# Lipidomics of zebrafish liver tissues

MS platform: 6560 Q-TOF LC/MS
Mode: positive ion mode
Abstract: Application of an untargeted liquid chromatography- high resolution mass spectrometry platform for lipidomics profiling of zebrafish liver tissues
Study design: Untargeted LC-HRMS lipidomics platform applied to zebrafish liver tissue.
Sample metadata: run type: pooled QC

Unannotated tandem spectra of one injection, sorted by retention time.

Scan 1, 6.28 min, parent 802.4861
strong (>30%): 802.474 759.429
medium (5-30%): 744.149 661.516
weak (<5%): 179.981

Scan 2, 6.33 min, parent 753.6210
strong (>30%): 753.613 184.073

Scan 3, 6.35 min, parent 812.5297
strong (>30%): 812.533 186.076 184.073
medium (5-30%): 769.476 672.505 671.503 201.128 185.081 164.006 104.105
weak (<5%): 649.501

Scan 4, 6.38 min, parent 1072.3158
strong (>30%): 445.119 429.088 371.100 355.070
medium (5-30%): 503.107 415.035 372.103 356.070 297.083 295.106 281.051 223.062 221.081 73.046

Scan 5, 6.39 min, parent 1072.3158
strong (>30%): 1072.304 1037.266 503.109 429.090 371.102 355.070
medium (5-30%): 815.208 577.129 445.122 430.097 429.292 295.102 282.057 281.052

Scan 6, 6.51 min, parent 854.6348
strong (>30%): 854.624 184.073

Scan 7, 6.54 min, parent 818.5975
strong (>30%): 818.586 760.587 678.551 677.552
medium (5-30%): 761.584 184.169 184.074 105.071 87.045
weak (<5%): 782.572 368.318

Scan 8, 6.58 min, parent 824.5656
strong (>30%): 824.557
medium (5-30%): 765.476 184.073
weak (<5%): 162.953 86.095

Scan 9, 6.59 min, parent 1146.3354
strong (>30%): 429.090 371.098 355.069 281.050
medium (5-30%): 503.106 446.124 445.120 430.092 372.106 341.020 223.062 73.046
weak (<5%): 355.159

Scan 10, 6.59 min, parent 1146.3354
strong (>30%): 1146.324 445.122 430.086 372.104 371.101 355.072 341.012
medium (5-30%): 1112.270 1111.289 519.126 446.120 429.086 281.052 73.046

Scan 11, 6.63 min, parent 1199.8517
strong (>30%): 537.394
medium (5-30%): 685.432 538.398
weak (<5%): 537.538

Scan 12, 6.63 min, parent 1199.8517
strong (>30%): 1199.846 537.393
medium (5-30%): 685.439 538.400

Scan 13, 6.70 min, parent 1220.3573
strong (>30%): 503.108 445.121 429.089 371.100 355.071 281.051
medium (5-30%): 430.087 356.071 341.017 297.081 295.103 221.084 147.067 73.046

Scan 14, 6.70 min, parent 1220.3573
strong (>30%): 1185.304 503.105 445.119 429.088 371.101 355.070 281.051
medium (5-30%): 1186.307 1169.274 520.139 519.132 356.069 341.016 221.085

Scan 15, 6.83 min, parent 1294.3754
strong (>30%): 503.108 445.120 429.088 371.102 355.070 221.083
medium (5-30%): 578.136 519.141 356.068 341.019 295.105 281.052 223.063 147.065

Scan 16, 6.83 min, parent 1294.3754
strong (>30%): 503.107 445.120 429.089 371.101 355.070
medium (5-30%): 577.124 519.141 446.117 369.119 341.016 295.106 281.049 266.995 223.060

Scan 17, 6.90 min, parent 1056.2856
strong (>30%): 445.119 429.087 371.099 355.070
medium (5-30%): 651.515 503.104 446.119 430.089 356.070 341.014 297.081 281.051 266.996 223.062

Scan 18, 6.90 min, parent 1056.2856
strong (>30%): 1056.276 445.121 371.100
medium (5-30%): 519.141 446.121 429.091 372.100 355.067 341.020 297.082 281.049 223.062 73.046
weak (<5%): 76.079

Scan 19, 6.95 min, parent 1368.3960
strong (>30%): 445.118 429.088 371.102 355.069 281.050
medium (5-30%): 503.106 430.093 356.070 341.017 297.082 221.084 207.033 147.064 73.045

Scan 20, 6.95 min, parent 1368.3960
strong (>30%): 503.107 445.121 429.089 371.101 355.071
medium (5-30%): 577.119 519.138 504.102 356.067 341.017 295.102 281.051 221.084 73.046

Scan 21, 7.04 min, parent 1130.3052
strong (>30%): 445.119 429.086 371.102 355.069
medium (5-30%): 1130.299 503.107 446.127 430.084 415.036 372.107 356.072 341.014 281.052 223.062

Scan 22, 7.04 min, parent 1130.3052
strong (>30%): 1130.292 445.119 371.099 355.071
medium (5-30%): 504.102 503.107 447.113 446.124 430.096 429.087 372.098 341.020 281.050 223.058

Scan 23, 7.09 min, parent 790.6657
strong (>30%): 184.073
medium (5-30%): 773.671 650.591 185.076 184.986

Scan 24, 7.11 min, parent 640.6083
strong (>30%): 606.553 605.551 367.321 313.273
medium (5-30%): 640.610 622.609 395.353 366.373 342.305 341.303 339.285 285.242 274.249 265.251

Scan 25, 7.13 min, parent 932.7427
strong (>30%): 879.742 635.465 613.484 603.431 601.515 599.495 598.490 597.488 587.473 573.491 571.473 340.294 287.237 215.142

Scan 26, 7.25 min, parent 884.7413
strong (>30%): 884.730 849.690 587.474 549.490
medium (5-30%): 867.720 850.704 611.465 603.527 589.486 585.449 575.511 571.471 259.202 149.132

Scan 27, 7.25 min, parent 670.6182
strong (>30%): 670.610
medium (5-30%): 355.067 315.278 125.060
weak (<5%): 653.382 371.346 356.073 319.305 283.267 278.283 67.015

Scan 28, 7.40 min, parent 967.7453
strong (>30%): 967.735
medium (5-30%): 951.705 686.485 649.505 648.562 371.114 367.231 281.044 261.217
weak (<5%): 650.511

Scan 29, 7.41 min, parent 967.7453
strong (>30%): 967.735
medium (5-30%): 951.710 932.788 852.708 355.070
weak (<5%): 933.778

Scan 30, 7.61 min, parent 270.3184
strong (>30%): 270.315
medium (5-30%): 71.084 69.071
weak (<5%): 152.108

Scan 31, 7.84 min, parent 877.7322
strong (>30%): 877.719
medium (5-30%): 877.667

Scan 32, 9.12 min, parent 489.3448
strong (>30%): 489.339
medium (5-30%): 427.319

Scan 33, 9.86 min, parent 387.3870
strong (>30%): 296.331 91.054
medium (5-30%): 296.592 95.084

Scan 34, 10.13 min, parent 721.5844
strong (>30%): 308.296 162.133

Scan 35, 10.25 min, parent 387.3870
strong (>30%): 296.331 91.053
medium (5-30%): 283.150 65.039

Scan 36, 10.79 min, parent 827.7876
strong (>30%): 827.779 553.510
medium (5-30%): 554.511 110.104

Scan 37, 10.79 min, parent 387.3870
strong (>30%): 296.328 91.054
medium (5-30%): 95.087 89.057

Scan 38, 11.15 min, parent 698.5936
strong (>30%): 429.307 105.000 85.102
medium (5-30%): 698.585 681.575 383.241

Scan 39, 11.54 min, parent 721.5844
strong (>30%): 721.576
medium (5-30%): 471.226 244.235 109.101 100.110
weak (<5%): 100.125

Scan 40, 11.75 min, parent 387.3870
strong (>30%): 296.330 91.053
medium (5-30%): 133.100
weak (<5%): 171.102

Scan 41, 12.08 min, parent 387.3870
strong (>30%): 296.333 91.054
medium (5-30%): 353.182 121.050

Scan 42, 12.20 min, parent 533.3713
strong (>30%): 533.366
medium (5-30%): 121.067

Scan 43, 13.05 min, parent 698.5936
strong (>30%): 429.304 426.402 375.298 357.286 111.114 104.999 71.083

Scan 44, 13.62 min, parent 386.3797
strong (>30%): 386.381
medium (5-30%): 344.322 326.944

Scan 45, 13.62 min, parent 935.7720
strong (>30%): 388.393
medium (5-30%): 389.398 296.331

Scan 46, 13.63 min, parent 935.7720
strong (>30%): 388.392
medium (5-30%): 906.518 605.167 532.946 408.961 389.395 340.072
weak (<5%): 688.171

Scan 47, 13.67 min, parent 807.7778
strong (>30%): 388.392 360.362
medium (5-30%): 795.491 756.915 389.396 388.361 313.029 268.995 228.983

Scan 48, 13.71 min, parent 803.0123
strong (>30%): 515.010 474.991 392.990 268.999 228.984
medium (5-30%): 681.997 639.006 597.019 556.996 516.009 476.000 433.002 270.001 64.978

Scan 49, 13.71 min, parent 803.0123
strong (>30%): 721.000 639.001 556.994 516.008 515.010 474.994 268.997
medium (5-30%): 475.995 434.004 433.004 392.987 383.446 351.002 228.983

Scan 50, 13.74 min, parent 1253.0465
strong (>30%): 1007.022 925.020 843.017 761.015 679.013 515.008
medium (5-30%): 1171.028 1089.032 1008.030 680.021 597.008 433.002 268.999 104.991

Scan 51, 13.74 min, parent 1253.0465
strong (>30%): 1089.023 1007.025 925.025 843.013 761.019 679.010 433.002
medium (5-30%): 1171.027 1090.026 1026.991 597.016 515.022 299.007 268.992

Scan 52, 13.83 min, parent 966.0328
strong (>30%): 761.015 679.013 597.011 515.005 433.004 268.997
medium (5-30%): 925.023 843.020 680.023 556.995 514.964 474.987 351.000 228.981

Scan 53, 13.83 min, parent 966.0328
strong (>30%): 925.021 843.021 803.007 761.017 720.998 679.013 597.010 515.006 433.004 268.996 186.993
medium (5-30%): 844.027 516.007 474.992

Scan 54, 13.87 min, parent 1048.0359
strong (>30%): 843.013 720.992 679.005 597.011 515.007 433.005 268.999
medium (5-30%): 845.021 841.005 800.891 762.017 761.019 639.002 270.000

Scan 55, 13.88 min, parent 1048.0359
strong (>30%): 1007.028 843.019 657.963 597.010 515.006
medium (5-30%): 1008.028 885.001 844.024 761.017 722.005 720.998 679.014 516.007 268.997

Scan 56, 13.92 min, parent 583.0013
strong (>30%): 268.996
medium (5-30%): 515.004 500.997 434.009 433.002 418.990 350.995 254.985 202.967 186.992 178.984

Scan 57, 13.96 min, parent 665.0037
strong (>30%): 500.990 433.001 268.997
medium (5-30%): 608.388 515.004 501.999 433.191 428.959 350.996
weak (<5%): 420.019

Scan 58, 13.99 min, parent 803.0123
strong (>30%): 474.992 392.988 228.983
medium (5-30%): 744.467 556.995 465.194 420.957 246.970 64.980
weak (<5%): 351.002 186.997

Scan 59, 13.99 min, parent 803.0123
strong (>30%): 638.995 556.996 474.994 392.987 268.997
medium (5-30%): 721.921 721.000 697.961 679.011 638.939 548.946 475.993 228.983

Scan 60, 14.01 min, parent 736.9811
strong (>30%): 408.965 268.997 244.957 228.984
medium (5-30%): 490.963 432.036 392.987 352.971 186.990 120.964 104.992
weak (<5%): 435.966
